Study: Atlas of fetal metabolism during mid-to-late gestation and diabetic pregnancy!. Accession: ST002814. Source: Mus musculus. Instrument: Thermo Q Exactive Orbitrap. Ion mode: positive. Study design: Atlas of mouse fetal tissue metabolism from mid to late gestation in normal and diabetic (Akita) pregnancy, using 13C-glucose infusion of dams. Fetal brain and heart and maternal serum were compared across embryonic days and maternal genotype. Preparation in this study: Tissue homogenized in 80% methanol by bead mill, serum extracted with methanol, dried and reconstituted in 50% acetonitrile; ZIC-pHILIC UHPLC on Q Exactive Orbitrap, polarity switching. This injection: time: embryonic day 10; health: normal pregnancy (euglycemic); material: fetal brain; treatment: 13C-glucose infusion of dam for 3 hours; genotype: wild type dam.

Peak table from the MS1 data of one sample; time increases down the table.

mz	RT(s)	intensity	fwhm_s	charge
447.346	609	6.5e3	24	-
122.006	609	6.2e3	14	-
309.165	613	2.2e5	20	1
212.014	613	1.6e5	59	1
276.195	613	8.1e4	565	1
262.050	613	5.9e4	72	-
212.173	613	5.7e4	17	-
308.081	613	4.3e4	13	-
238.038	613	4.0e4	17	-
313.175	613	3.3e4	200	-
651.111	613	2.8e4	13	-
669.078	613	2.5e4	17	1
237.196	613	2.3e4	483	-
146.081	613	2.1e4	469	-
831.081	613	1.8e4	21	-
243.137	613	1.7e4	41	-
173.092	613	1.6e4	397	-
104.043	613	1.4e4	113	-
155.106	613	1.4e4	473	-
146.165	613	1.3e4	20	-
227.212	613	1.2e4	469	-
118.053	613	1.1e4	80	-
238.180	613	1.1e4	429	-
156.025	613	1.1e4	71	-
264.159	613	9.5e3	426	-
189.123	613	8.6e3	125	-
216.123	613	8.4e3	132	-
330.202	613	8.1e3	101	-
240.170	613	7.9e3	274	-
177.055	613	7.9e3	136	-
187.108	613	7.5e3	111	-
218.102	613	6.9e3	69	-
342.169	613	6.8e3	119	-
104.075	613	6.6e3	55	-
280.984	613	5.7e3	28	-
174.076	613	5.0e3	55	-
190.144	613	5.0e3	17	-
315.158	616	1.8e5	24	1
212.105	616	9.2e4	75	-
277.103	616	8.4e4	17	-
250.051	616	5.5e4	24	-
590.089	616	3.3e4	17	-
342.202	616	3.3e4	31	-
212.054	616	3.2e4	68	-
382.200	616	3.1e4	17	-
657.123	616	2.9e4	17	-
749.080	616	2.3e4	21	-
355.018	616	2.0e4	13	-
176.092	616	2.0e4	159	-
755.095	616	1.3e4	17	-
423.182	616	1.1e4	65	-
235.169	616	1.0e4	453	-
278.211	616	1.0e4	426	-
225.123	616	8.5e3	152	-
172.110	616	8.5e3	21	-
201.123	616	8.3e3	55	-
318.154	616	8.3e3	31	-
213.181	616	7.5e3	31	-
171.120	616	7.0e3	118	-
220.177	616	6.9e3	87	-
118.091	616	6.7e3	62	-
288.253	616	6.4e3	31	-
150.058	616	6.3e3	62	-
178.986	616	5.7e3	28	-
733.107	620	4.4e4	24	1
612.126	620	2.9e4	14	-
195.025	620	1.7e4	14	-
134.966	620	1.3e4	14	-
189.148	620	1.2e4	273	-
171.173	620	7.9e3	65	-
167.147	620	5.4e3	87	-
212.129	623	1.1e5	45	-
263.087	623	1.0e5	17	-
711.125	623	9.1e4	17	1
245.076	623	1.7e4	14	-
168.990	623	1.6e4	17	-
314.170	623	1.1e4	62	-
118.073	623	8.9e3	73	-
118.101	623	8.5e3	62	-
212.063	626	9.7e4	41	1
198.943	626	6.3e4	35	-
248.076	626	5.9e4	17	-
249.071	626	4.4e4	17	-
240.915	626	2.1e4	28	-
254.939	626	1.4e4	65	-
318.892	626	1.4e4	28	-
357.924	626	1.4e4	21	-
270.181	626	9.5e3	125	-
373.901	626	8.7e3	17	-
338.892	626	8.6e3	21	-
239.970	626	8.0e3	17	-
152.092	626	7.1e3	17	-
161.092	626	7.1e3	38	-
204.086	626	6.6e3	35	-
380.191	626	6.3e3	24	-
176.961	630	1.1e5	28	-
142.938	630	1.0e5	28	-
137.983	630	7.5e4	17	-
252.977	630	6.4e4	17	-
193.988	630	5.2e4	24	-
248.021	630	4.7e4	14	-
133.028	630	4.4e4	17	-
257.932	630	4.2e4	17	-
262.888	630	2.9e4	17	-
244.023	630	2.8e4	24	-
158.912	630	2.4e4	24	-
183.965	630	2.2e4	21	-
260.001	630	2.0e4	21	-
202.997	630	1.4e4	21	-
316.951	630	1.4e4	24	-
290.072	630	1.3e4	79	-
120.966	630	1.2e4	17	-
414.873	630	1.0e4	17	-
217.988	630	8.7e3	52	-
354.024	630	8.4e3	81	-
250.038	630	7.8e3	24	-
202.144	630	7.3e3	83	-
195.065	630	7.3e3	91	-
153.091	630	5.7e3	105	-
212.011	633	9.9e4	17	-
212.126	633	8.5e4	14	-
212.058	633	8.3e4	34	1
300.974	633	2.1e4	28	-
240.905	633	1.6e4	14	-
254.161	633	1.2e4	31	-
397.102	633	1.1e4	14	-
224.978	633	1.1e4	24	-
218.975	633	1.0e4	21	-
550.981	633	9.3e3	21	-
206.139	633	7.8e3	105	-
297.906	633	7.6e3	17	-
200.184	633	7.6e3	139	-
280.935	633	5.4e3	88	-
382.883	633	5.2e3	21	-
502.001	637	2.0e5	24	1
212.105	637	6.5e4	105	-
484.975	637	5.6e4	24	1
506.959	637	4.5e4	24	1
444.031	637	4.1e4	24	1
505.011	637	3.3e4	24	1
523.971	637	2.9e4	28	1
507.018	637	2.3e4	17	-
310.008	637	1.5e4	17	-
164.920	637	1.4e4	28	-
621.942	637	1.1e4	24	-
719.914	637	9.4e3	14	-
487.984	637	9.2e3	14	-
509.968	637	8.4e3	17	-
724.877	637	8.2e3	21	-
563.948	637	6.9e3	14	-
452.002	637	5.3e3	17	-
547.971	640	4.1e4	24	1
192.050	640	3.3e4	17	-
164.128	640	3.1e4	31	-
210.061	640	2.2e4	31	-
506.943	640	1.4e4	28	1
604.918	640	1.2e4	21	-
262.897	640	1.2e4	28	-
391.109	640	9.3e3	14	-
528.941	640	9.2e3	14	-
626.903	640	8.6e3	24	-
702.897	640	7.5e3	17	-
264.071	644	2.7e4	17	-
215.016	644	1.8e4	17	-
159.124	644	7.0e3	112	-
238.092	644	5.5e3	14	-
185.128	647	2.3e4	14	-
277.967	647	6.9e3	64	-
382.200	647	5.9e3	42	-
302.916	647	5.3e3	67	-
138.066	647	4.5e3	17	-
134.100	651	2.6e5	11	-
191.139	651	2.4e5	21	1
369.249	651	4.2e4	28	1
356.057	651	1.4e4	18	-
250.180	651	5.1e3	38	-
133.056	654	9.6e4	21	1
133.136	654	4.1e4	17	-
171.053	654	1.2e4	42	-
177.957	654	8.1e3	74	-
156.025	654	5.7e3	21	-
373.911	654	5.2e3	43	-
155.079	658	1.3e5	24	1
483.991	658	6.8e4	28	1
344.184	658	5.4e4	21	1
357.249	658	3.7e4	28	1
70.066	658	2.5e4	25	-
253.055	658	1.9e4	24	-
505.958	658	1.8e4	28	-
275.037	658	1.7e4	21	-
177.087	658	1.7e4	28	-
373.014	658	1.6e4	21	-
522.987	658	1.0e4	25	-
310.047	658	1.0e4	18	-
275.025	658	9.5e3	21	-
253.097	658	8.8e3	25	-
603.936	658	8.4e3	18	-
505.974	658	8.1e3	28	-
351.032	658	7.5e3	14	-
527.942	658	6.5e3	21	-
140.021	658	6.4e3	81	-
161.980	658	5.5e3	60	-
412.894	658	4.9e3	24	-
306.093	661	1.5e5	18	1
134.094	661	5.0e4	25	-
133.092	661	4.5e4	28	-
133.093	661	4.3e4	25	-
116.038	661	2.4e4	28	-
133.115	661	2.4e4	21	-
177.061	661	2.0e4	25	-
133.104	661	1.9e4	21	-
196.093	661	1.5e4	25	-
195.059	661	1.3e4	28	-
263.087	661	1.2e4	14	-
253.043	661	1.2e4	25	-
133.106	661	1.2e4	25	-
133.087	661	1.1e4	25	-
116.075	661	1.1e4	28	-
546.987	661	1.0e4	18	-
116.107	661	9.8e3	111	-
351.020	661	8.5e3	14	-
116.057	661	8.0e3	28	-
436.865	661	6.5e3	42	-
294.070	661	6.3e3	18	-
143.070	661	5.3e3	28	-
328.074	665	5.1e4	18	-
240.925	665	3.6e4	74	-
133.091	665	1.4e4	32	-
188.176	665	1.3e4	67	-
163.108	665	1.1e4	32	-
275.934	665	6.5e3	67	-
447.346	665	6.0e3	67	-
300.201	665	5.3e3	45	-
144.138	665	5.3e3	60	-
212.177	668	7.0e4	28	-
174.160	668	1.0e4	46	-
157.170	668	6.2e3	60	-
452.012	668	6.2e3	42	-
190.132	668	5.6e3	14	-
179.991	668	5.2e3	46	-
288.253	668	4.8e3	57	-
170.129	668	4.6e3	21	-
306.075	672	2.7e5	21	1
328.057	672	4.5e4	21	-
262.906	672	2.4e4	74	-
244.033	672	1.9e4	84	-
424.101	672	1.6e4	18	-
372.035	672	1.6e4	21	-
243.158	672	1.3e4	28	-
322.965	672	1.2e4	74	-
280.983	672	1.0e4	71	-
104.099	672	8.9e3	169	-
380.857	672	8.6e3	64	-
259.956	672	6.6e3	70	-
171.172	672	6.5e3	53	-
338.901	672	5.8e3	39	-
278.880	672	5.1e3	46	-
142.948	675	1.4e5	77	-
201.973	675	3.4e4	67	-
466.112	675	2.9e4	21	-
469.122	675	1.6e4	14	-
183.975	675	7.4e3	71	-
340.884	675	7.1e3	53	-
299.949	675	6.7e3	88	-
319.898	675	6.6e3	49	-
250.038	675	6.6e3	18	-
237.012	675	5.9e3	60	-
276.920	675	5.8e3	80	-
203.970	675	5.8e3	46	-
375.938	675	5.4e3	35	-
213.123	675	4.8e3	28	-
205.118	675	4.2e3	28	-
212.011	679	4.5e4	28	-
212.126	679	4.1e4	42	-
164.930	679	3.7e4	71	-
158.922	679	2.1e4	77	-
372.215	679	1.8e4	21	-
183.110	679	1.5e4	21	-
297.916	679	1.3e4	74	-
379.915	679	1.2e4	60	-
354.035	679	1.1e4	84	-
281.087	679	8.0e3	21	-
281.938	679	7.7e3	64	-
242.907	679	6.7e3	46	-
277.094	679	5.6e3	35	-
186.912	679	5.4e3	32	-
170.093	679	5.0e3	18	-
203.006	682	1.0e5	81	1
220.925	682	2.9e4	74	-
212.108	682	1.7e4	28	-
239.932	682	1.2e4	71	-
222.920	682	1.2e4	50	-
303.920	682	1.1e4	70	-
161.074	682	1.1e4	18	-
161.151	682	1.0e4	18	-
302.965	682	6.2e3	53	-
162.125	682	5.9e3	18	-
188.139	682	5.0e3	25	-
362.984	682	5.0e3	39	-
405.199	682	4.9e3	57	-
217.950	686	3.2e4	77	-
261.121	686	2.0e4	56	-
341.003	686	1.1e4	56	-
180.904	686	8.3e3	74	-
171.088	686	6.7e3	42	-
202.144	686	5.0e3	32	-
200.164	686	4.4e3	46	-
259.963	686	4.2e3	35	-
212.174	689	4.8e4	28	-
358.029	689	7.1e3	18	-
598.067	693	6.6e4	22	1
212.065	693	2.4e4	32	-
604.087	693	2.1e4	18	-
601.077	693	1.7e4	14	1
603.024	693	1.6e4	22	1
405.009	693	1.5e4	22	-
422.035	693	8.7e3	14	-
603.084	693	7.8e3	14	-
274.994	693	4.7e3	25	-
273.960	693	4.7e3	32	-
203.956	696	9.1e3	57	-
168.946	696	5.9e3	39	-
124.004	696	4.3e3	18	-
212.058	700	4.0e4	32	-
128.954	700	2.1e4	67	-
144.927	700	1.1e4	60	-
162.929	700	1.1e4	63	-
197.008	700	9.1e3	77	-
274.057	700	8.5e3	63	-
256.059	700	8.1e3	60	-
202.921	700	6.1e3	50	-
380.894	700	5.3e3	67	-
190.957	700	4.9e3	25	-
179.028	700	4.5e3	21	-
331.944	700	4.0e3	18	-
284.196	704	7.5e4	31	1
242.999	704	3.0e4	67	-
223.954	704	2.6e4	67	-
523.997	704	2.3e4	35	1
120.972	704	1.7e4	56	-
428.275	704	1.2e4	32	-
186.944	704	1.2e4	53	-
297.961	704	1.0e4	119	-
180.062	704	8.2e3	74	-
143.048	704	7.3e3	71	-
96.958	704	6.4e3	60	-
563.976	704	6.3e3	14	-
562.993	704	4.6e3	18	-
117.091	704	4.2e3	28	-
209.069	707	9.7e3	42	-
216.170	707	7.7e3	18	-
358.232	707	6.8e3	35	-
128.082	707	5.8e3	56	-
274.176	707	5.5e3	28	-
325.160	711	4.1e4	28	1
487.213	711	1.7e4	28	-
347.142	711	8.2e3	21	-
137.071	714	5.3e4	31	-
251.160	714	1.7e4	28	-
387.017	714	1.2e4	38	-
124.044	714	7.3e3	53	-
260.171	714	6.9e3	17	-
84.081	717	8.5e4	14	-
136.021	717	5.3e4	680	-
212.137	717	3.0e4	55	-
324.062	717	1.9e4	34	-
387.030	717	1.8e4	34	-
204.134	717	1.6e4	17	-
511.139	717	1.1e4	24	-
228.118	717	9.9e3	21	-
571.120	717	9.1e3	17	-
128.107	717	9.0e3	98	-
269.056	717	8.3e3	31	-
139.112	717	7.5e3	132	-
147.159	721	2.5e5	21	1
246.181	721	1.8e5	24	1
147.108	721	1.7e5	24	-
267.071	721	8.6e4	27	-
212.174	721	7.8e4	14	-
147.087	721	6.0e4	24	-
413.164	721	5.9e4	24	1
129.102	721	5.6e4	17	-
267.112	721	5.5e4	34	1
147.125	721	5.5e4	17	-
359.163	721	2.7e4	21	-
317.218	721	2.6e4	27	-
413.177	721	2.3e4	21	-
435.146	721	2.3e4	27	-
212.051	721	2.2e4	28	-
345.048	721	2.1e4	34	-
511.155	721	2.0e4	21	-
255.097	721	1.9e4	28	-
365.035	721	1.8e4	34	-
283.036	721	1.7e4	31	-
130.050	721	1.5e4	258	-
216.631	721	1.5e4	21	-
130.125	721	1.3e4	24	-
358.275	721	1.2e4	14	-
173.081	721	1.2e4	360	-
434.334	721	1.2e4	281	-
